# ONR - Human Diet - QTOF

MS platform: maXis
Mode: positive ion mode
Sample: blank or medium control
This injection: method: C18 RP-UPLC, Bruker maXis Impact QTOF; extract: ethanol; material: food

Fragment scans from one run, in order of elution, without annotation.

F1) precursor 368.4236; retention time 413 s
[323.2266:121] [341.2357:108] [359.2431:93] [360.2544:47] [368.4267:999]

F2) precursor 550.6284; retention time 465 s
[298.3457:25] [299.3600:16] [550.6285:999]

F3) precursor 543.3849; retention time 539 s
[102.0924:47] [223.1009:46] [256.2641:283] [257.2661:101] [283.2660:65] [284.2952:133] [311.2967:232] [321.2090:86] [339.2235:109] [504.3513:61] [540.5358:319] [541.4930:63] [541.5379:130] [543.3873:999]

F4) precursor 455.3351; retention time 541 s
[455.2685:36] [455.3337:999]

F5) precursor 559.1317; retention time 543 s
[223.0644:47] [225.0614:40] [281.0531:24] [283.0458:21] [286.0109:20] [287.0090:22] [299.0702:19] [301.0555:28] [355.0700:24] [356.0734:28] [357.0674:67] [358.0657:25] [359.0675:19] [559.1321:999]

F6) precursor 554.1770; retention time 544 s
[207.0326:100] [223.0641:405] [224.0645:108] [225.0446:167] [266.9992:138] [281.0513:200] [285.0088:219] [286.0111:120] [299.0625:310] [355.0713:446] [356.0700:136] [550.6275:325] [551.6326:999] [552.6362:225]

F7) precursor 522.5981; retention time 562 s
[270.3137:42] [522.5988:999]

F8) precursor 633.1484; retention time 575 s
[223.0613:26] [225.0611:25] [269.0025:16] [283.0421:16] [287.0115:21] [299.0641:34] [343.0126:19] [355.0699:49] [356.0663:37] [357.0677:99] [358.0685:24] [372.1010:16] [373.0910:19] [633.1500:999]

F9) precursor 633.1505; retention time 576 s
[223.0648:51] [225.0591:26] [281.0518:22] [283.0480:26] [285.0086:26] [286.0091:18] [287.0098:26] [299.0620:28] [355.0704:34] [356.0709:36] [357.0694:75] [358.0698:19] [373.0986:19] [633.1501:999]

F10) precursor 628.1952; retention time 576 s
[149.0445:80] [223.0641:478] [224.0633:129] [225.0437:242] [266.9997:230] [281.0507:205] [285.0087:325] [299.0624:320] [341.0189:159] [355.0702:999] [356.0710:386] [357.0679:178] [359.0287:147] [371.1017:151]

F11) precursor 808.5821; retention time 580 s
[146.9810:530] [184.0738:999] [185.0783:46] [603.5349:207] [604.5430:64] [605.5586:41] [625.5195:335] [626.5247:89] [627.5345:43] [749.5112:292] [750.5067:212] [751.5258:50] [806.5585:66] [808.5839:453]

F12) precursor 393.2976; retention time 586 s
[149.0214:140] [184.0733:73] [184.8864:48] [281.1684:134] [393.2957:999]

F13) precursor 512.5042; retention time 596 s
[184.8872:55] [228.2319:153] [256.2648:766] [257.2685:129] [274.2736:108] [283.2629:782] [284.2719:193] [311.2964:220] [512.5072:999]

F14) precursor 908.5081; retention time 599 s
[124.0894:74] [305.9811:999] [306.9836:102] [307.9864:55] [906.4984:60] [908.5059:396]

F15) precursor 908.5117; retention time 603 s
[305.9815:999] [306.9837:194] [307.9888:53] [311.2937:75] [433.2340:55] [908.5153:306]

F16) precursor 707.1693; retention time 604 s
[149.0448:30] [223.0606:29] [225.0647:31] [281.0489:22] [285.0063:34] [299.0701:37] [300.0670:21] [301.0638:23] [355.0763:29] [356.0646:36] [357.0683:80] [359.0272:36] [373.0966:38] [707.1692:999]

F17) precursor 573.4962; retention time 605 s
[95.0891:46] [184.8895:99] [571.4207:77] [573.4978:999]

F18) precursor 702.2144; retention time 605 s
[223.0645:338] [225.0444:137] [281.0533:219] [285.0118:228] [299.0612:348] [341.0188:213] [355.0706:999] [356.0702:358] [357.0671:193] [359.0282:299] [360.0267:118] [371.1013:329] [372.1024:122] [429.0892:245]

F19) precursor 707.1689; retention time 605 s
[73.0473:15] [223.0645:34] [299.0602:24] [300.0606:15] [301.0584:18] [343.0136:17] [355.0700:45] [356.0708:40] [357.0674:61] [358.0673:16] [359.0287:18] [361.0269:22] [373.0968:18] [707.1680:999]

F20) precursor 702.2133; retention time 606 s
[223.0633:386] [225.0432:171] [266.9998:125] [281.0511:181] [285.0091:240] [299.0620:344] [300.0615:111] [341.0185:215] [355.0692:999] [356.0693:315] [357.0701:203] [359.0294:334] [371.1017:273] [429.0871:193]

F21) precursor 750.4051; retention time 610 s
[184.0759:79] [284.8163:44] [575.5014:47] [577.5192:234] [578.5256:49] [579.5170:35] [653.4671:54] [709.3798:999] [710.3845:513] [711.3819:539] [712.3826:209] [748.5835:35]

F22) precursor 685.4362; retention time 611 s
[123.0415:45] [223.0666:43] [341.0179:46] [355.0717:56] [356.0737:49] [685.4354:999]

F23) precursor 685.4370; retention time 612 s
[223.0625:45] [355.0712:110] [359.0292:47] [685.4399:999]

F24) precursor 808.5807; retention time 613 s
[125.0004:62] [146.9811:334] [179.0686:41] [184.0726:999] [185.0755:52] [603.5392:100] [604.5461:44] [625.5151:187] [626.5150:119] [749.5084:258] [750.5134:195] [751.5173:45] [806.5652:53] [808.5828:357]

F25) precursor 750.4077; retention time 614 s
[184.0739:37] [284.8098:26] [339.2853:22] [575.4971:29] [576.4986:20] [577.5165:115] [578.5306:41] [709.3815:999] [710.3832:491] [711.3795:510] [712.3805:145] [713.3838:36] [747.4985:34]

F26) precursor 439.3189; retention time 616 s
[123.0415:77] [173.0210:999] [174.0236:88] [184.8882:56] [191.0316:112] [437.1961:80] [437.2319:69] [439.3229:177]

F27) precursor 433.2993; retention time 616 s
[164.9850:469] [179.0014:999] [180.0018:167] [180.9803:414] [194.9956:583] [196.9742:236] [197.0105:459] [198.9916:324] [210.9932:174] [213.0065:507] [214.9848:273] [229.0020:380] [267.0914:160] [433.3017:332]

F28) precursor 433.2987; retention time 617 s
[164.9857:429] [179.0010:999] [180.0028:152] [180.9822:235] [194.9952:627] [196.9766:173] [197.0118:296] [198.9915:214] [210.9904:231] [213.0063:285] [214.9865:204] [229.0020:350] [267.0886:136] [433.2980:147]

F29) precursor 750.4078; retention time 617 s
[184.0716:22] [413.2621:17] [441.2882:14] [577.5209:75] [653.4830:14] [693.3434:17] [709.3808:999] [710.2318:14] [710.3835:506] [711.3792:473] [712.3840:167] [713.3984:14]

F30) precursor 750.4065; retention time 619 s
[184.0748:16] [284.8114:19] [313.2751:16] [577.5165:50] [693.3506:25] [709.3806:999] [710.3831:398] [711.3825:470] [712.3820:151] [713.3790:30]

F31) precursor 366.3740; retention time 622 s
[69.0711:818] [71.0864:601] [97.1007:883] [111.0808:622] [114.0910:680] [121.1034:803] [123.0402:637] [128.1092:999] [139.1134:876] [198.1855:666] [200.2021:767] [366.3709:753]

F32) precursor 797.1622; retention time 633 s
[114.8951:12] [139.9146:124] [141.9143:10] [162.9544:12] [184.0733:75] [223.8765:8] [232.8184:7] [240.8660:37] [242.8651:19] [281.0497:8] [325.8433:25] [341.8192:13] [343.8137:7] [797.1591:999]

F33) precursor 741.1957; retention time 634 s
[147.0665:174] [149.0452:281] [167.0560:215] [221.0841:285] [225.0435:195] [239.0934:187] [281.0504:589] [299.0622:999] [300.0621:216] [341.0179:329] [355.0699:253] [359.0292:517] [360.0287:170] [415.0370:346]

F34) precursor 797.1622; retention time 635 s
[139.9146:392] [141.9131:70] [184.0751:193] [240.8674:186] [242.8634:39] [325.8473:34] [332.7331:28] [333.7637:24] [341.8148:51] [739.4717:34] [793.5362:33] [794.4636:32] [795.4360:21] [797.1599:999]

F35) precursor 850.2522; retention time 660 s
[223.0638:183] [281.0522:107] [285.0103:141] [297.0848:121] [299.0637:213] [341.0186:151] [355.0706:999] [356.0718:315] [357.0684:217] [359.0270:236] [371.1015:354] [372.1003:134] [429.0888:236] [430.0872:113]

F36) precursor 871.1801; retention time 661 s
[184.0773:15] [281.0551:12] [299.0612:16] [341.0233:14] [355.0675:20] [871.1795:999]

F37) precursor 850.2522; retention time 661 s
[223.0633:200] [281.0511:160] [285.0096:131] [299.0632:224] [341.0185:143] [355.0700:999] [356.0709:347] [357.0689:182] [359.0297:235] [371.1009:390] [372.1025:124] [373.0971:101] [429.0894:232] [445.1207:129]

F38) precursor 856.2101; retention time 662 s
[281.0511:205] [285.0110:264] [300.0629:173] [343.0160:172] [355.0705:618] [356.0727:515] [357.0669:769] [358.0710:283] [359.0284:176] [361.0277:206] [371.1031:186] [373.1004:193] [431.0911:187] [856.2073:999]

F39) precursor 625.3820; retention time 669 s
[331.9547:15] [351.9607:12] [393.9712:27] [413.9767:16] [415.9739:19] [455.9876:26] [475.9938:25] [477.9904:48] [540.0061:133] [541.0096:25] [558.0166:40] [622.0287:999] [623.0324:264]

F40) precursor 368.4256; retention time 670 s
[266.9987:34] [279.1579:30] [368.4250:999]

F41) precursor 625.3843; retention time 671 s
[289.9434:10] [331.9553:16] [351.9604:12] [393.9706:31] [413.9765:17] [415.9727:20] [455.9874:22] [475.9949:26] [477.9890:48] [540.0070:114] [541.0088:27] [558.0171:41] [622.0289:999] [623.0320:260]

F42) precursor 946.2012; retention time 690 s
[223.0616:21] [226.0462:22] [227.0629:39] [335.1497:36] [337.1713:26] [429.0947:36] [595.4709:51] [597.4899:32] [599.4925:29] [601.5090:28] [946.2020:999]

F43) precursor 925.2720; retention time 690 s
[223.0640:194] [281.0504:176] [299.0617:239] [341.0190:139] [355.0705:999] [356.0713:337] [357.0687:205] [359.0288:255] [371.1010:434] [372.1022:152] [373.1003:111] [429.0902:271] [430.0889:153] [445.1202:171]

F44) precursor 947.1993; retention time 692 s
[95.0844:52] [225.0394:34] [335.1609:34] [337.1647:45] [597.4870:37] [599.5031:60] [601.5106:51] [602.5239:55] [945.2001:943] [947.1997:999]

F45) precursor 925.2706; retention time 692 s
[223.0622:194] [281.0518:228] [285.0108:125] [299.0617:169] [355.0702:999] [356.0712:419] [357.0681:221] [359.0278:292] [371.1023:497] [372.1005:124] [429.0883:309] [430.0908:153] [431.0868:116] [445.1219:178]

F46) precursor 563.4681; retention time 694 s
[139.9135:35] [153.0554:145] [181.0492:102] [191.1076:64] [209.1175:999] [210.1213:125] [219.1038:61] [237.1117:996] [238.1147:103] [282.2785:183] [310.3121:169] [507.4174:39] [560.5156:38] [561.3983:109]

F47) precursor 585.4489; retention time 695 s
[297.6874:51] [475.9873:48] [529.3793:44] [558.0234:138] [585.4503:999]

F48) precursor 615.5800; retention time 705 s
[613.5591:103] [615.5792:999]

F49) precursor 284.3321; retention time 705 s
[98.9622:65] [115.9643:193] [126.9692:64] [192.8762:191] [202.8678:169] [210.8843:192] [212.8790:82] [215.8888:308] [217.8851:69] [220.8672:87] [228.8961:182] [230.8656:151] [233.9001:193] [284.3297:999]

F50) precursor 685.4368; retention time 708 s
[683.3952:19] [685.4348:999]

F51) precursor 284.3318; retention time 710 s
[115.9640:184] [116.9729:66] [192.8725:152] [202.8679:96] [210.8837:162] [212.8784:51] [215.8878:140] [220.8720:84] [222.8684:51] [228.8920:80] [230.8768:110] [233.9008:131] [238.8786:106] [284.3307:999]

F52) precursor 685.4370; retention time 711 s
[139.9154:5] [685.4359:999]

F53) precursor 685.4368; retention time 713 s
[685.4367:999]

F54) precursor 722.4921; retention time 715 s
[439.2087:12] [495.2661:69] [496.2690:19] [551.3298:103] [552.3358:27] [607.3912:82] [608.3940:37] [663.4556:55] [664.4573:21] [685.4363:999] [686.4399:290] [687.4451:21]

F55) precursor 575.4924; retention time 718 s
[173.0816:36] [573.2672:30] [573.3079:33] [573.4849:79] [575.4929:999]

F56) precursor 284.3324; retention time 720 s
[115.9625:175] [116.9688:108] [117.9584:58] [192.8738:237] [194.8695:61] [210.8822:283] [215.8878:187] [220.8711:128] [228.8934:147] [230.8720:147] [233.8978:154] [238.8777:63] [282.2780:121] [284.3317:999]

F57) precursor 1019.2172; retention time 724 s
[1019.2164:999]

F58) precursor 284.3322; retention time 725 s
[115.9653:233] [116.9724:58] [117.9584:126] [174.8606:54] [192.8741:123] [194.8692:61] [202.8648:145] [210.8829:294] [215.8902:197] [220.8771:113] [228.8977:122] [230.8720:132] [233.8998:140] [284.3315:999]

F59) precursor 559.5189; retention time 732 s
[557.2375:40] [557.4398:52] [559.5148:999]

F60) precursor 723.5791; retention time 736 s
[123.1145:51] [223.0888:56] [495.4400:151] [496.4510:51] [607.3933:75] [663.4694:60] [685.4339:999] [686.4402:299] [687.4433:52] [721.3940:56] [721.4724:125]

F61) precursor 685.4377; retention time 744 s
[683.3964:51] [685.4365:999]

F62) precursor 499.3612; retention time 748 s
[179.0674:60] [209.0756:59] [267.1222:66] [437.2540:88] [499.3618:999]

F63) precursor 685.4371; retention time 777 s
[682.3439:45] [685.4346:999]

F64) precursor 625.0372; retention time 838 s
[331.9546:11] [393.9712:26] [413.9775:14] [415.9728:12] [455.9878:19] [475.9940:24] [477.9895:43] [540.0062:113] [541.0091:17] [558.0167:34] [622.0287:999] [623.0317:189]

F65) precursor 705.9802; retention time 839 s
[602.0244:128] [644.0107:999] [645.0139:191] [672.2729:49] [705.9747:281]

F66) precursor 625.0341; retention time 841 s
[331.9556:12] [393.9706:24] [413.9775:18] [415.9724:16] [455.9870:21] [475.9948:24] [477.9893:44] [540.0066:112] [541.0081:16] [558.0170:36] [622.0289:999] [623.0317:188]
